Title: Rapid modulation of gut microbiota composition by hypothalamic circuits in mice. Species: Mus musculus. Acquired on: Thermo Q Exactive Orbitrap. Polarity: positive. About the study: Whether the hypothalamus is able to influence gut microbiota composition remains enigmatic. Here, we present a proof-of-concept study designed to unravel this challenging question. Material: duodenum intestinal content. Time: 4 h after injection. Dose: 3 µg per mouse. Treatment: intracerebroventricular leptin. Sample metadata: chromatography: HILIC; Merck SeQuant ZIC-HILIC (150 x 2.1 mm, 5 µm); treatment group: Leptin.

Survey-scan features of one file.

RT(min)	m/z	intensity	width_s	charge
16.20	164.0908	2.4e5	13	-
16.20	156.0714	2.2e5	13	-
16.20	317.2181	1.8e5	13	-
16.20	93.0448	1.5e5	26	-
16.20	333.1277	1.4e5	13	-
16.20	342.1387	1.3e5	13	-
16.20	256.0012	1.1e5	22	-
16.20	156.1289	1.1e5	13	-
16.20	194.0326	9.4e4	13	-
16.20	209.0518	9.4e4	22	-
16.20	156.0663	8.3e4	13	-
16.20	339.1425	7.3e4	16	-
16.20	167.0927	6.5e4	16	-
16.20	265.0123	5.4e4	13	-
16.20	216.0145	4.9e4	19	-
16.20	249.1450	3.7e4	22	-
16.20	156.0644	3.1e4	22	-
16.20	126.1278	3.0e4	84	-
16.20	173.1285	2.9e4	26	-
16.20	134.0712	2.9e4	48	-
16.20	310.3102	2.8e4	29	-
16.25	409.2441	1.0e5	13	-
16.25	446.2718	9.3e4	13	-
16.25	455.2610	3.8e4	16	-
16.25	439.2294	2.8e4	19	-
16.30	274.2121	1.3e5	13	-
16.30	349.1901	7.0e4	13	-
16.30	598.2944	5.8e4	16	-
16.35	148.9934	1.0e5	13	-
16.35	418.2658	9.1e4	13	-
16.35	110.0600	7.7e4	32	-
16.35	471.2921	2.8e4	19	-
16.41	74.0601	6.6e5	42	-
16.41	161.1284	3.0e5	13	-
16.41	253.1293	2.7e5	26	-
16.41	883.4751	5.2e4	16	-
16.46	175.1438	1.3e6	16	1
16.46	347.2285	2.1e5	16	-
16.46	303.2024	1.3e5	16	-
16.46	278.1530	8.8e4	19	-
